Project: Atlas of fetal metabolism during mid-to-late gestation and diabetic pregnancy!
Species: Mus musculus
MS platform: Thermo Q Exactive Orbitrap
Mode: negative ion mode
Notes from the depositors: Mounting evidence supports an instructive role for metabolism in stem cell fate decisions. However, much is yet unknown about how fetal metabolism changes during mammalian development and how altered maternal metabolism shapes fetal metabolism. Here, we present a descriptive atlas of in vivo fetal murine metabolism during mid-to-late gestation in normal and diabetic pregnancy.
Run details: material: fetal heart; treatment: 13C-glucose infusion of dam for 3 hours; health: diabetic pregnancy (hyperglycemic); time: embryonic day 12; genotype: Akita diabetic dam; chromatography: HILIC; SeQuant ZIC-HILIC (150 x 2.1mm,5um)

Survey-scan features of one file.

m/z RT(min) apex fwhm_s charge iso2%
834.528 1.39 8.2e5 17 1 -
697.291 1.43 1.8e7 17 1 9
653.300 1.43 3.1e6 19 1 -
885.548 1.43 2.8e6 17 1 20
971.571 1.43 1.4e6 11 1 -
842.554 1.43 1.2e6 36 1 -
883.534 1.43 1.1e6 14 1 -
77.478 1.43 7.4e5 17 - -
681.295 1.43 7.2e5 14 - -
866.554 1.43 7.0e5 28 - -
409.311 1.43 6.0e5 19 - -
747.517 1.43 5.4e5 25 - -
678.296 1.43 5.2e5 22 - -
870.584 1.43 4.9e5 33 - -
722.512 1.43 4.7e5 33 - -
762.506 1.43 3.8e5 17 - -
485.282 1.48 3.8e8 22 1 5
547.282 1.48 8.7e7 22 1 7
339.199 1.48 1.3e7 25 1 5
470.256 1.48 1.3e6 22 1 -
818.555 1.48 1.0e6 36 1 -
469.249 1.48 1.0e6 19 - -
255.121 1.48 1.0e6 16 - -
121.321 1.48 8.8e5 22 - -
820.570 1.48 8.6e5 41 - -
337.311 1.48 7.4e5 19 - -
353.200 1.48 7.2e5 16 - -
792.539 1.48 6.8e5 33 - -
868.568 1.48 5.5e5 30 - -
326.147 1.48 5.1e5 25 - -
337.205 1.48 5.1e5 22 - -
428.206 1.48 5.1e5 19 - -
748.525 1.48 4.7e5 22 - -
857.518 1.48 4.6e5 14 - -
816.539 1.48 4.2e5 11 - -
421.226 1.48 3.9e5 14 - -
77.477 1.48 3.6e5 22 - -
381.231 1.48 3.6e5 30 - -
283.264 1.52 3.6e8 24 1 2
265.148 1.52 1.2e8 19 1 4
325.184 1.52 2.5e7 22 1 5
311.168 1.52 2.3e7 22 1 5
281.249 1.52 1.9e7 22 1 13
357.301 1.52 8.9e6 30 1 4
297.153 1.52 7.8e6 22 1 5
255.280 1.52 4.2e6 11 1 -
384.312 1.52 3.3e6 27 1 -
401.290 1.52 2.0e6 27 1 -
356.280 1.52 1.7e6 27 1 -
293.179 1.52 1.5e6 22 - -
613.541 1.52 1.5e6 19 1 -
255.178 1.52 1.0e6 24 - -
336.327 1.52 9.9e5 24 - -
483.275 1.52 9.7e5 24 - -
485.566 1.52 9.4e5 22 - -
431.337 1.52 8.6e5 30 - -
335.186 1.52 8.5e5 24 - -
70.816 1.52 7.6e5 24 - -
313.078 1.52 7.3e5 22 - -
547.239 1.52 6.3e5 16 - -
275.168 1.52 6.0e5 19 - -
484.278 1.52 5.2e5 24 - -
486.407 1.52 5.1e5 24 - -
91.244 1.52 4.5e5 22 - -
303.199 1.52 4.4e5 27 - -
279.127 1.52 4.3e5 22 - -
309.279 1.52 4.2e5 24 - -
321.210 1.52 4.1e5 24 - -
279.163 1.52 4.0e5 14 - -
323.169 1.52 4.0e5 22 - -
421.272 1.52 3.9e5 22 - -
255.233 1.57 6.4e8 22 1 1
447.134 1.57 1.6e7 19 1 -
297.243 1.57 7.1e6 19 1 6
241.217 1.57 6.1e6 16 1 -
269.249 1.57 5.1e6 22 1 -
329.269 1.57 4.9e6 24 1 -
449.150 1.57 3.9e6 22 1 -
253.217 1.57 3.8e6 19 1 108
227.165 1.57 2.6e6 19 - -
283.211 1.57 2.4e6 22 - -
282.280 1.57 2.4e6 27 - -
400.306 1.57 2.3e6 24 1 -
279.233 1.57 2.2e6 19 1 -
227.189 1.57 2.1e6 14 - -
298.238 1.57 1.8e6 19 1 -
585.509 1.57 1.8e6 16 1 -
324.254 1.57 1.7e6 27 1 -
283.320 1.57 1.5e6 16 - -
373.295 1.57 1.4e6 19 - -
372.275 1.57 1.3e6 24 1 -
227.192 1.57 1.3e6 14 - -
227.112 1.57 1.3e6 11 - -
371.280 1.57 1.3e6 22 - -
283.139 1.57 1.2e6 19 - -
308.295 1.57 1.2e6 27 1 -
326.270 1.57 1.2e6 22 - -
280.141 1.57 1.1e6 19 - -
327.232 1.57 1.1e6 16 - -
309.174 1.57 1.0e6 24 - -
280.391 1.57 9.6e5 19 - -
340.249 1.57 9.6e5 22 - -
283.393 1.57 9.5e5 19 - -
227.293 1.57 9.3e5 16 - -
267.233 1.57 8.9e5 22 - -
283.285 1.57 8.8e5 27 - -
373.259 1.57 8.6e5 30 - -
403.306 1.57 8.5e5 24 - -
295.227 1.57 8.4e5 19 - -
265.100 1.57 7.2e5 22 - -
280.285 1.57 7.2e5 22 - -
239.201 1.57 7.1e5 19 - -
844.567 1.57 6.5e5 28 1 -
283.310 1.57 6.0e5 22 - -
303.233 1.57 5.9e5 19 - -
70.066 1.57 5.9e5 27 - -
511.472 1.57 5.7e5 11 - -
536.504 1.57 5.5e5 19 - -
432.340 1.57 4.9e5 16 - -
328.237 1.57 4.8e5 16 - -
641.571 1.57 4.7e5 19 - -
183.010 1.57 4.2e5 19 - -
723.517 1.57 4.1e5 19 - -
265.263 1.57 3.9e5 16 - -
397.226 1.57 3.9e5 19 - -
867.558 1.57 3.8e5 33 - -
309.153 1.57 3.7e5 11 - -
227.201 1.61 3.0e8 16 1 1
280.264 1.61 2.8e8 27 1 2
278.249 1.61 7.6e7 24 1 2
199.170 1.61 1.1e7 16 1 -
269.212 1.61 6.3e6 16 1 -
385.178 1.61 5.7e6 22 1 6
292.228 1.61 5.1e6 24 1 -
213.185 1.61 2.9e6 14 - -
342.265 1.61 2.7e6 27 1 -
299.259 1.61 2.6e6 22 1 -
239.059 1.61 2.5e6 16 - -
283.316 1.61 2.4e6 30 1 -
271.228 1.61 2.3e6 19 - -
355.168 1.61 2.3e6 22 1 -
255.244 1.61 2.1e6 24 - -
255.288 1.61 1.5e6 22 - -
283.192 1.61 1.2e6 19 - -
241.181 1.61 1.2e6 14 - -
255.193 1.61 1.2e6 24 - -
276.234 1.61 1.2e6 24 - -
311.222 1.61 1.2e6 19 - -
412.189 1.61 1.1e6 19 - -
315.217 1.61 1.0e6 16 - -
485.155 1.61 9.4e5 22 1 -
301.201 1.61 9.2e5 16 - -
401.326 1.61 8.3e5 33 - -
283.329 1.61 7.7e5 22 - -
283.228 1.61 7.6e5 22 - -
197.154 1.61 7.4e5 14 - -
255.198 1.61 7.1e5 22 - -
225.185 1.61 6.7e5 22 - -
270.207 1.61 6.7e5 16 - -
265.193 1.61 6.5e5 27 - -
557.478 1.61 6.2e5 11 - -
297.280 1.61 5.7e5 24 - -
508.472 1.61 5.5e5 14 - -
301.238 1.61 5.1e5 16 - -
233.154 1.61 5.1e5 30 - -
239.129 1.61 4.9e5 19 - -
371.113 1.61 4.7e5 11 - -
257.212 1.61 4.6e5 14 - -
322.239 1.61 4.6e5 16 - -
223.028 1.61 4.6e5 24 - -
281.213 1.61 4.5e5 16 - -
251.201 1.61 4.1e5 16 - -
403.189 1.61 3.6e5 16 - -
254.249 1.66 1.7e7 24 1 3
205.159 1.66 6.6e6 22 1 -
248.080 1.66 4.4e6 16 2 -
296.259 1.66 4.3e6 24 1 -
265.108 1.66 3.6e6 22 1 -
385.165 1.66 3.0e6 19 1 -
185.154 1.66 3.0e6 14 1 -
294.243 1.66 2.4e6 24 1 -
226.217 1.66 2.2e6 22 1 -
280.317 1.66 1.8e6 27 - -
269.140 1.66 1.7e6 19 - -
211.133 1.66 1.4e6 16 - -
280.217 1.66 1.3e6 19 1 -
280.277 1.66 1.3e6 27 - -
241.072 1.66 1.0e6 16 - -
329.233 1.66 9.4e5 19 - -
287.186 1.66 7.8e5 14 - -
280.387 1.66 7.3e5 11 - -
145.049 1.66 7.1e5 22 - -
243.196 1.66 6.4e5 16 - -
183.138 1.66 5.5e5 16 - -
315.254 1.66 5.1e5 14 - -
278.301 1.66 4.8e5 22 - -
280.207 1.66 4.8e5 19 - -
99.080 1.66 4.7e5 14 - -
429.155 1.66 4.6e5 16 - -
821.573 1.66 4.2e5 36 - -
255.160 1.66 3.6e5 22 - -
417.155 1.70 1.8e7 19 1 4
171.138 1.70 1.7e7 16 1 -
314.270 1.70 5.1e6 19 1 -
312.254 1.70 4.8e6 19 1 -
320.041 1.70 3.7e6 16 - -
310.239 1.70 3.2e6 25 1 -
401.160 1.70 3.0e6 22 1 -
253.144 1.70 1.8e6 14 - -
213.149 1.70 1.2e6 14 - -
227.235 1.70 1.1e6 22 - -
308.223 1.70 1.0e6 22 - -
198.185 1.70 9.6e5 19 - -
169.122 1.70 8.5e5 16 - -
313.238 1.70 7.6e5 22 - -
604.325 1.70 6.7e5 19 - -
280.328 1.70 6.2e5 16 - -
241.144 1.70 6.2e5 25 - -
412.177 1.70 6.1e5 22 - -
255.270 1.70 5.9e5 16 - -
255.207 1.70 5.8e5 19 - -
393.278 1.70 5.3e5 22 - -
209.154 1.70 4.6e5 14 - -
329.190 1.70 4.3e5 14 - -
229.180 1.70 3.6e5 16 - -
163.122 1.70 3.6e5 11 - -
157.122 1.75 1.8e7 16 1 -
165.040 1.75 4.7e6 16 - -
155.107 1.75 2.3e6 14 1 -
199.133 1.75 1.0e6 17 - -
326.233 1.75 7.9e5 19 - -
500.277 1.75 7.2e5 22 - -
460.328 1.75 5.9e5 22 - -
166.039 1.75 5.6e5 14 - -
580.325 1.75 5.2e5 19 1 -
280.202 1.75 4.2e5 27 - -
273.171 1.75 4.1e5 14 - -
282.611 1.75 3.8e5 11 - -
460.160 1.75 3.7e5 14 - -
143.107 1.80 1.0e8 14 1 -
328.249 1.80 3.2e6 17 1 -
584.356 1.80 7.3e5 22 - -
433.150 1.80 7.2e5 19 - -
227.128 1.80 5.9e5 19 - -
99.044 1.80 5.8e5 19 - -
155.070 1.80 4.5e5 19 - -
151.039 1.80 4.1e5 19 - -
582.340 1.80 4.1e5 22 - -
215.165 1.80 3.8e5 17 - -
163.075 1.84 1.5e7 11 1 -
233.076 1.84 1.2e7 11 2 -
148.951 1.84 5.8e6 14 - -
467.160 1.84 4.5e6 11 1 -
170.118 1.84 3.2e6 14 1 -
242.176 1.84 2.7e6 14 - -
141.091 1.84 2.3e6 14 - -
556.325 1.84 2.0e6 19 1 -
149.107 1.84 1.4e6 11 - -
185.117 1.84 1.4e6 17 - -
299.222 1.84 9.0e5 14 - -
202.053 1.84 7.2e5 11 - -
341.280 1.84 5.8e5 22 - -
201.149 1.84 4.9e5 14 - -
143.070 1.84 3.7e5 38 - -
239.176 1.89 5.9e6 14 1 -
431.134 1.89 2.7e6 14 1 -
227.176 1.89 2.3e6 11 - -
415.140 1.89 1.3e6 25 1 -
465.144 1.89 9.8e5 14 - -
232.068 1.89 7.9e5 17 - -
213.112 1.89 5.5e5 17 - -
156.102 1.89 5.1e5 11 - -
186.149 1.89 4.2e5 8 - -
129.091 1.93 1.1e7 11 - -
190.144 1.93 7.5e6 8 - -
121.028 1.93 3.3e6 14 1 -
142.099 1.93 2.8e6 8 - -
285.207 1.93 1.8e6 14 - -
171.102 1.93 1.5e6 14 - -
300.181 1.93 9.8e5 8 - -
253.072 1.93 9.0e5 11 - -
159.102 1.93 8.6e5 20 - -
237.124 1.93 8.4e5 39 - -
213.160 1.93 7.7e5 8 - -
145.086 1.93 7.5e5 8 - -
127.075 1.93 7.4e5 11 - -
165.018 1.93 7.3e5 17 - -
164.977 1.93 6.7e5 8 - -
187.133 1.93 6.3e5 22 - -
145.122 1.93 6.2e5 11 - -
285.126 1.93 5.8e5 8 - -
173.117 1.93 5.7e5 17 - -
311.077 1.93 4.8e5 14 - -
187.097 1.93 4.4e5 17 - -
313.119 1.93 3.7e5 8 - -
199.144 1.98 4.6e7 9 1 -
115.075 1.98 2.8e7 9 - -
135.044 1.98 1.6e7 23 1 -
336.037 1.98 1.3e7 9 1 8
275.069 1.98 9.6e6 9 - -
273.128 1.98 4.1e6 9 - -
181.134 1.98 3.0e6 9 - -
254.116 1.98 2.6e6 11 - -
129.054 1.98 2.6e6 11 - -
157.086 1.98 2.3e6 11 - -
271.191 1.98 1.7e6 11 - -
257.176 1.98 1.7e6 14 - -
207.011 1.98 1.6e6 9 - -
243.160 1.98 1.1e6 11 - -
283.119 1.98 1.0e6 11 - -
202.108 1.98 9.6e5 14 - -
685.434 1.98 7.8e5 15 1 -
242.139 1.98 6.0e5 9 - -
200.128 1.98 5.9e5 11 - -
113.059 1.98 5.3e5 11 - -
154.086 1.98 5.1e5 11 - -
185.081 1.98 5.0e5 17 - -
218.049 1.98 4.6e5 9 - -
103.039 2.13 9.1e5 24 - -
149.000 2.18 5.4e6 21 - -
101.059 2.18 2.6e6 18 - -
91.021 2.18 1.1e6 21 - -
665.301 2.18 7.1e5 18 1 -
179.011 2.18 7.0e5 21 - -
103.075 2.18 4.4e5 24 - -
172.990 2.18 4.3e5 15 - -
121.042 2.38 3.8e6 15 1 -
121.046 2.38 1.6e6 25 - -
121.023 2.43 4.5e6 13 1 -
121.024 2.43 3.0e6 19 1 -
121.022 2.43 1.4e6 19 - -
121.037 2.43 1.1e6 41 - -
121.019 2.43 8.9e5 41 - -
121.028 2.48 6.0e8 35 1 -
122.031 2.48 4.7e7 35 1 -
77.038 2.48 1.6e6 31 1 -
121.043 2.53 6.4e6 31 1 -
121.024 2.53 4.2e6 22 1 -
120.993 2.53 2.6e6 35 1 -
121.010 2.53 2.1e6 22 1 -
154.997 2.53 4.2e5 19 - -
120.991 2.58 7.9e5 31 - -
121.064 2.64 2.7e6 28 1 -
121.012 2.64 2.2e6 16 1 -
121.035 2.64 9.0e5 38 - -
117.054 2.69 1.1e6 44 - -
122.046 2.69 5.0e5 22 - -
121.049 2.69 4.8e5 19 - -
166.053 2.74 3.9e6 56 1 4
120.994 2.74 1.4e6 12 - -
186.113 2.74 1.1e6 56 1 -
87.044 2.79 1.7e6 19 1 -
121.039 2.79 4.7e5 50 - -
121.015 2.84 3.0e6 12 - -
121.038 2.90 8.9e5 19 - -
120.993 2.95 1.5e6 16 - -
87.044 2.95 1.4e6 34 - -
85.028 2.95 3.8e5 44 - -
120.992 3.05 5.9e5 12 - -
217.003 3.10 2.0e6 44 1 31
133.991 3.10 7.3e5 28 1 -
136.998 3.10 5.6e5 22 - -
103.039 3.26 2.2e6 47 - -
111.019 3.31 1.2e6 31 1 2
166.053 3.37 3.5e6 22 - -
121.043 3.47 3.7e5 32 - -
218.103 3.58 6.9e6 50 1 1
87.007 3.58 4.8e5 35 1 -
73.028 3.63 5.9e5 38 1 -
134.046 3.68 7.5e5 41 1 -
130.050 3.73 4.6e5 47 1 4
166.017 3.94 1.6e6 41 1 8
103.039 4.00 4.0e6 38 1 1
89.023 4.00 1.2e6 9 - -
92.033 4.05 1.6e6 9 - -
181.050 4.05 8.9e5 34 1 -
196.028 4.05 7.8e5 38 1 5
164.071 4.10 3.4e6 28 1 -
135.065 4.10 3.2e6 13 - -
111.019 4.10 8.5e5 41 1 -
148.060 4.10 3.9e5 35 1 -
89.012 4.15 4.7e5 22 - -
92.033 4.21 1.9e7 13 1 1
90.026 4.21 6.4e6 13 1 4
178.017 4.21 2.7e6 34 1 4
160.060 4.21 8.0e5 41 1 -
89.032 4.21 7.8e5 13 1 62
183.042 4.21 3.8e5 44 1 -
89.013 4.26 7.9e5 16 - -
221.012 4.26 3.9e5 22 - -
91.039 4.26 3.5e5 31 - -
89.023 4.31 7.9e7 19 1 7
92.033 4.31 2.5e7 35 1 1
90.026 4.31 8.3e6 35 1 3
166.053 4.31 3.7e6 60 - -
89.033 4.36 7.8e5 16 1 62
187.041 4.42 2.1e6 22 1 14
190.051 4.42 1.2e6 22 - -
89.014 4.42 8.4e5 19 - -
186.045 4.42 4.8e5 22 - -
